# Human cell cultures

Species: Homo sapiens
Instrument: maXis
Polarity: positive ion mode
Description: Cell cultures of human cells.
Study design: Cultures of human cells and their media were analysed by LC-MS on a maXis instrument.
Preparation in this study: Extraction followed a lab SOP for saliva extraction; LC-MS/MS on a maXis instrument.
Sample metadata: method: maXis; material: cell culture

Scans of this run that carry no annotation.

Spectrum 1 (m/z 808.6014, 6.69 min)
MZ	RA
120.083	5
125.011	3
127.050	4
139.085	3
184.073	100
199.093	3
217.145	3
285.104	4
306.115	4
351.209	4
417.433	3
458.774	3
519.232	4
521.679	4
546.577	3
551.280	3
589.985	4
622.024	4
622.340	5
637.311	4
656.825	5
666.634	4
722.093	3
743.953	3
763.162	4
790.665	4
805.593	3
806.568	12

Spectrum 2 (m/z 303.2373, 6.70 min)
MZ	RA
116.969	18
161.094	15
161.131	20
163.076	16
172.121	21
175.150	10
185.132	11
207.133	18
209.106	8
219.132	16
230.861	13
241.184	19
243.218	19
245.078	19
246.951	18
257.815	10
258.905	14
284.263	12
301.280	13
303.233	100

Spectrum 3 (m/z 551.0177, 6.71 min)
MZ	RA
78.928	18
147.115	13
172.996	14
173.971	14
184.074	100
184.952	15
185.081	11
207.030	31
218.935	12
247.928	13
264.011	21
266.850	15
267.122	21
267.854	18
272.915	11
350.977	16
438.797	14
466.763	15
506.352	23
508.373	18
521.297	16
524.345	19
527.992	25
528.990	22
531.764	17
536.978	15
541.015	14
547.167	12

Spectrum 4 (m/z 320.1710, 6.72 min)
MZ	RA
104.107	58
151.147	31
159.066	45
181.927	38
184.085	66
216.946	47
216.978	35
217.969	36
221.950	34
225.989	43
234.996	30
240.094	80
243.993	33
256.019	81
257.943	39
258.010	61
259.989	36
260.019	58
267.270	36
273.006	49
274.031	47
274.969	35
281.786	32
309.166	87
310.163	100
311.045	30
314.033	49
315.033	70

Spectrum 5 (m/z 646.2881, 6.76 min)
MZ	RA
141.003	87
149.029	59
169.089	59
171.001	43
206.055	45
226.016	89
241.902	44
281.177	47
287.971	54
322.820	60
340.944	51
355.893	47
410.129	71
434.034	49
475.726	61
475.757	53
487.284	100
506.374	44
514.065	49
542.758	49
546.362	67
546.413	70
561.373	44
571.950	53
586.540	50
588.099	50
629.275	77
644.020	91

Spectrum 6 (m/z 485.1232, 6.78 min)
MZ	RA
172.956	8
184.084	11
203.030	6
214.996	12
223.061	12
229.043	6
252.069	6
277.255	3
283.264	5
291.222	12
291.845	6
298.087	13
299.060	7
300.051	8
301.059	7
312.269	3
371.284	10
374.090	9
377.720	4
390.041	10
416.995	17
433.354	9
438.263	8
446.727	3
469.703	7
482.338	5
483.253	7
485.116	100

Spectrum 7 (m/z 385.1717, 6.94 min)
MZ	RA
97.074	29
146.997	23
158.027	21
170.994	23
175.964	23
179.014	23
181.011	29
184.076	25
189.000	43
189.025	21
193.033	44
197.010	54
211.027	81
213.030	22
215.029	42
228.049	25
229.054	24
231.186	22
233.089	25
245.016	21
245.087	28
251.058	35
283.091	24
289.079	65
327.341	22
343.125	27
367.065	35
385.168	100

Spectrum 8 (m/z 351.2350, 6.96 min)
MZ	RA
123.041	20
129.073	12
139.147	6
150.162	28
161.092	19
174.055	16
181.065	24
184.074	100
185.015	9
185.952	5
262.254	28
262.297	11
264.265	24
304.302	13
306.228	10
308.269	12
309.112	21
312.146	12
313.292	4
329.251	8
349.203	10

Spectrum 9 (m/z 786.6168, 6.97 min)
MZ	RA
86.104	2
104.113	2
166.069	2
184.074	100
185.082	7
187.005	2
240.133	2
254.105	2
292.208	2
295.105	2
307.028	2
329.162	2
502.913	1
512.279	2
520.344	2
604.529	1
612.720	4
661.107	2
661.902	2
725.542	2
738.727	2
765.949	2
770.894	2
775.309	2
783.580	3
784.588	8
784.924	5
785.110	2

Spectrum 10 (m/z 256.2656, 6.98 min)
MZ	RA
88.078	3
90.021	2
102.089	3
137.966	3
143.975	4
149.059	3
153.133	2
156.923	3
171.974	2
172.172	3
185.167	2
195.211	4
197.067	3
202.870	3
215.895	4
216.884	2
219.202	3
226.043	3
231.908	2
233.903	14
234.969	4
237.224	5
238.236	3
239.126	3
240.258	2
251.910	8
252.087	1
256.265	100

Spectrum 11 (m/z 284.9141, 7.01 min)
MZ	RA
135.122	19
137.132	21
144.090	16
145.098	12
169.158	14
170.108	15
171.117	19
173.147	21
174.853	14
175.152	12
176.861	17
185.134	23
210.888	15
214.168	20
226.232	12
228.894	14
233.894	17
235.889	13
240.196	14
244.236	16
249.258	16
255.203	100
256.885	13
261.894	25
262.891	31
269.222	18
269.919	17
271.216	38

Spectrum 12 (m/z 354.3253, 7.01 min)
MZ	RA
184.080	22
185.076	17
216.186	12
254.057	14
262.034	4
262.252	16
264.268	73
267.274	4
275.235	15
280.254	15
297.129	13
303.301	16
309.132	20
313.272	14
317.315	27
329.168	7
331.307	100
332.305	36
335.297	20
338.354	23
343.787	29
349.178	3
349.329	25
350.318	12
352.276	5
352.375	5

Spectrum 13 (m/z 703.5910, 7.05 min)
MZ	RA
125.005	6
135.118	3
161.133	3
184.073	100
185.077	15
262.249	3
286.009	2
313.273	2
343.118	3
346.966	3
385.778	2
459.804	2
467.203	4
483.850	2
505.749	2
519.682	3
522.266	2
635.591	2
636.978	2
656.839	2
658.031	2
677.089	3
681.479	2
682.071	2
683.023	3
701.556	26
701.746	2
701.924	4

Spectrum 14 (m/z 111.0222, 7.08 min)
MZ	RA
85.000	76
99.891	16
100.012	100
109.020	40

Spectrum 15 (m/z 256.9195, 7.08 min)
MZ	RA
109.103	22
139.989	11
143.007	21
171.975	18
181.153	15
189.856	19
203.895	16
207.870	19
215.896	16
216.117	17
217.992	5
228.896	14
233.898	100
233.935	22
235.893	13
251.906	15
251.934	15
255.267	15

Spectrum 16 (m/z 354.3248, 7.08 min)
MZ	RA
86.107	22
89.041	9
96.013	16
115.088	24
147.086	16
160.046	14
173.914	18
176.047	15
184.051	20
184.072	22
188.786	10
228.050	14
250.130	22
262.254	13
264.267	32
274.784	17
295.269	8
307.793	17
308.920	15
309.225	11
331.300	100
332.293	16
333.182	12
334.178	15
349.309	17

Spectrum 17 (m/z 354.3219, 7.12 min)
MZ	RA
99.069	23
113.082	32
132.099	24
160.040	17
171.044	23
184.073	82
186.082	13
205.126	14
247.198	9
249.086	35
261.006	25
264.261	14
289.275	11
298.994	3
309.126	36
311.131	16
313.291	25
331.303	100
332.308	12
335.214	4
338.351	19
349.309	13
351.829	12
352.310	8
354.325	42

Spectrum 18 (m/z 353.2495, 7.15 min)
MZ	RA
85.048	32
112.113	29
160.045	21
161.126	31
184.074	100
198.080	32
236.972	17
239.065	16
251.269	19
256.268	26
264.268	35
265.269	20
290.801	29
309.104	32
313.292	41
331.183	27
331.313	98
334.150	38
335.301	17
338.078	9
349.318	27
351.188	22
353.246	86

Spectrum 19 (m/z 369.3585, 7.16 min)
MZ	RA
95.085	52
147.121	59
161.129	55
175.141	80
214.031	63
225.046	100
235.231	12
282.053	71
285.246	51
303.930	62
341.901	54
349.241	39
367.332	33

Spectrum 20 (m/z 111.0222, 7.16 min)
MZ	RA
89.003	80
97.011	65
98.007	80
100.014	100

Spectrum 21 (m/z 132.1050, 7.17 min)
MZ	RA
86.097	61
98.966	27
100.015	38
111.027	22
112.020	53
116.969	19
118.967	26
132.105	100

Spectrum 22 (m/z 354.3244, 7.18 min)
MZ	RA
83.089	26
86.092	16
114.077	21
128.078	20
131.089	17
160.049	17
184.076	62
207.215	17
239.221	7
264.267	15
265.275	17
275.236	11
287.997	11
301.267	15
309.132	27
309.205	5
313.276	7
315.813	11
331.305	100
332.308	21
347.255	9
352.156	21
354.320	66

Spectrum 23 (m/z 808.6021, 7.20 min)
MZ	RA
115.087	3
168.029	2
182.922	3
184.073	100
185.078	6
348.008	2
348.127	2
392.207	3
433.245	2
434.247	2
467.283	2
471.942	2
525.034	2
541.239	3
551.482	2
570.355	2
599.993	2
613.423	2
624.572	2
691.099	2
734.808	2
738.985	3
756.998	2
781.816	5
782.802	2
805.537	2
806.049	2
806.568	3

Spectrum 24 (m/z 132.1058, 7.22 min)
MZ	RA
86.043	16
86.097	18
132.104	100

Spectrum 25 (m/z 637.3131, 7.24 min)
MZ	RA
124.087	16
137.095	17
147.124	15
185.133	17
228.179	22
290.876	14
292.259	17
293.134	18
295.102	16
337.020	47
337.724	17
355.183	14
377.308	14
393.091	43
394.090	13
463.254	15
469.117	18
478.738	16
525.179	84
526.168	25
527.169	14
556.920	14
577.167	15
581.241	100
582.240	81
583.253	20
615.341	14
635.471	14

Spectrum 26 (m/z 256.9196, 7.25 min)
MZ	RA
173.001	22
173.971	15
182.022	9
192.169	13
202.866	14
210.975	7
226.878	10
227.888	17
230.870	17
233.904	100
235.904	12
249.859	21
251.905	37
253.161	17
253.904	15

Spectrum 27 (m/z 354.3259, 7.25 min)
MZ	RA
97.047	34
107.080	22
111.067	9
113.082	17
114.034	22
117.068	24
128.053	10
136.080	22
145.102	22
174.063	20
176.056	31
184.073	79
257.188	21
264.261	16
309.122	9
311.126	14
329.282	23
329.850	21
331.299	100
332.305	17
351.316	9

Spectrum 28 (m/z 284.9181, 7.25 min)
MZ	RA
140.033	19
202.882	28
205.909	21
210.887	34
228.891	22
230.856	22
233.909	31
235.893	34
243.879	4
244.033	23
258.878	22
259.001	12
259.894	17
261.894	100
262.894	35
262.982	34
263.892	41
264.890	20
270.919	27
279.903	55
281.894	16
283.261	30

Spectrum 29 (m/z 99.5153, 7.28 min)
MZ	RA
88.004	100
97.006	73

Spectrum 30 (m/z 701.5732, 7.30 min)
MZ	RA
98.982	2
162.909	3
184.074	100
185.070	6
257.126	2
316.924	1
355.061	2
377.707	2
429.139	3
471.726	2
499.682	2
502.323	1
547.672	3
563.548	2
619.329	2
622.641	2
632.644	2
637.709	1
661.597	1
664.154	2
685.543	1
699.514	2

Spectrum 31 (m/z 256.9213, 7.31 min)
MZ	RA
89.064	14
117.965	14
179.066	15
210.887	21
215.883	15
215.926	10
216.880	28
217.898	22
220.860	18
223.136	14
228.902	11
233.899	100
235.896	18
237.802	4
239.149	14
251.914	60
253.895	18

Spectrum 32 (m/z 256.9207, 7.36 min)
MZ	RA
95.017	26
103.077	42
112.122	39
115.079	51
115.962	40
119.971	24
121.102	39
133.977	53
145.129	40
173.157	36
173.973	19
175.972	47
188.016	45
192.876	21
196.178	37
197.043	7
197.063	16
201.188	23
202.874	25
217.889	22
220.144	34
233.902	100
234.898	27
239.121	39
244.141	37
251.912	57
252.903	26

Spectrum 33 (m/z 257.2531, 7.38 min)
MZ	RA
81.072	16
89.067	9
90.063	8
100.095	6
103.074	7
111.086	11
115.080	11
131.111	7
140.954	9
163.142	6
215.887	7
228.126	8
230.890	5
233.903	14
234.894	5
235.895	6
251.911	29
257.249	100

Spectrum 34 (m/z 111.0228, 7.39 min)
MZ	RA
90.015	43
97.010	45
100.011	100
100.956	33
106.014	33
107.011	52
109.020	57

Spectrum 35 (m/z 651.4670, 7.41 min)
MZ	RA
126.978	23
145.012	22
157.981	25
169.051	20
170.996	38
171.996	39
177.005	40
185.007	49
187.019	26
189.016	21
250.898	21
279.082	27
309.126	20
313.170	44
331.181	92
333.173	20
349.196	84
351.179	23
354.190	24
367.201	100
368.206	40
369.193	26
372.205	88
374.200	33
395.220	41
397.214	45
446.990	20
628.446	22

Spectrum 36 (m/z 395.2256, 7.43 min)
MZ	RA
133.976	20
143.000	18
156.982	22
170.989	19
173.014	18
180.177	27
184.078	78
187.006	21
189.007	27
253.083	19
262.250	37
264.288	18
289.148	25
313.173	22
331.183	41
333.172	25
336.174	59
337.309	18
349.187	43
350.186	43
354.192	22
367.201	34
368.246	20
369.194	32
372.201	100
377.216	19
384.844	23
395.229	35

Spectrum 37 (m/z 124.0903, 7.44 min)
MZ	RA
123.052	14
123.710	2
124.042	19
124.088	100

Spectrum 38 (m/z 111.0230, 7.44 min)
MZ	RA
88.010	25
97.014	100
98.011	36
100.012	64
109.021	48

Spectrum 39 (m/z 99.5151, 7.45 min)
MZ	RA
89.005	47
99.511	100

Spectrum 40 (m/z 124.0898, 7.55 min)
MZ	RA
94.053	19
124.089	100

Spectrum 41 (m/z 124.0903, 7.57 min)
MZ	RA
123.086	14
124.036	16
124.087	100
124.198	2
124.400	3

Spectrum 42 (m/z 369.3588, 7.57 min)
MZ	RA
97.101	13
109.104	22
123.116	34
127.145	20
135.121	29
147.113	14
151.148	12
161.135	28
175.148	30
179.089	19
184.059	9
191.168	14
203.178	16
215.181	8
229.197	10
247.238	10
273.253	11
279.115	8
287.262	14
288.281	12
313.286	10
327.084	14
345.909	10
347.809	13
348.157	19
367.220	18
367.264	9
369.355	100

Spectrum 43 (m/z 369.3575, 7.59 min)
MZ	RA
93.048	47
147.116	31
175.141	44
189.156	65
191.183	100
221.872	37
247.248	58
249.068	53
291.189	11
303.885	36
352.265	85
356.070	52

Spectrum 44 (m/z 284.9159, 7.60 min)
MZ	RA
91.057	37
192.871	13
215.889	40
220.870	25
230.871	18
231.020	10
231.050	6
243.884	22
245.138	21
246.909	13
247.228	28
251.918	20
256.891	19
261.893	100
262.892	12
265.251	11
268.263	19
271.084	14
271.215	24
279.901	22
280.897	17

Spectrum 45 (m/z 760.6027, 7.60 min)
MZ	RA
105.111	2
155.079	2
166.066	1
184.075	100
184.141	1
185.083	4
361.785	1
367.331	1
385.320	1
387.033	1
431.231	2
432.767	1
434.232	1
487.976	1
506.367	2
515.818	2
524.353	1
525.226	2
570.005	1
618.641	1
631.988	2
678.312	1
737.698	2
745.288	1
758.584	10

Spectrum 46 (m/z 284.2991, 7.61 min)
MZ	RA
97.068	29
140.962	25
151.143	30
163.163	27
163.180	17
168.143	45
175.868	23
192.871	25
215.894	68
220.869	26
230.864	28
233.897	25
243.885	23
254.134	25
256.898	18
261.897	100
262.891	62
263.897	24
267.263	22
279.904	47

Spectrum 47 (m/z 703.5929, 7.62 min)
MZ	RA
124.995	3
150.135	3
184.072	100
185.076	10
186.073	3
223.837	2
264.259	2
279.126	2
281.045	3
283.044	2
301.898	3
302.057	3
339.285	3
341.039	2
349.812	2
355.077	2
357.059	3
371.088	2
435.361	2
451.073	3
559.892	3
560.979	2
620.151	3
641.937	2
682.395	3
701.270	2
701.520	7
701.559	14

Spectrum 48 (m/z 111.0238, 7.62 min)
MZ	RA
89.002	100
97.008	67
100.009	67
100.959	45
106.018	55

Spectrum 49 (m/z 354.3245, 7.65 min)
MZ	RA
95.020	23
99.060	25
113.078	15
117.966	6
131.090	22
145.100	7
161.101	15
166.065	15
184.075	100
185.068	9
191.022	12
217.997	14
264.257	22
291.149	16
293.154	15
296.298	8
313.300	37
314.302	14
329.073	16
331.295	68
332.295	33
337.152	18
352.128	13
354.320	56

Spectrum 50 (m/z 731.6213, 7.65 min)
MZ	RA
184.073	100
185.064	3
227.120	3
257.051	1
264.269	2
280.264	2
331.933	2
357.443	2
361.174	2
367.333	2
369.207	2
377.322	2
401.238	2
431.259	2
459.353	1
487.582	3
513.439	2
548.699	3
549.509	1
557.445	2
587.559	3
596.918	2
671.496	1
684.546	1
686.678	2
729.583	17
730.099	1
731.615	24

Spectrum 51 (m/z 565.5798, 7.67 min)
MZ	RA
114.067	18
124.109	21
171.099	9
177.087	13
184.074	15
203.025	19
204.193	12
205.016	11
253.802	10
257.175	10
281.296	29
282.277	100
282.312	11
283.282	34
299.303	13
302.990	9
309.332	23
310.309	94
311.312	29
313.326	13
319.262	14
327.336	33
344.184	16
353.236	10
519.301	10
520.664	10
525.236	9
526.241	9
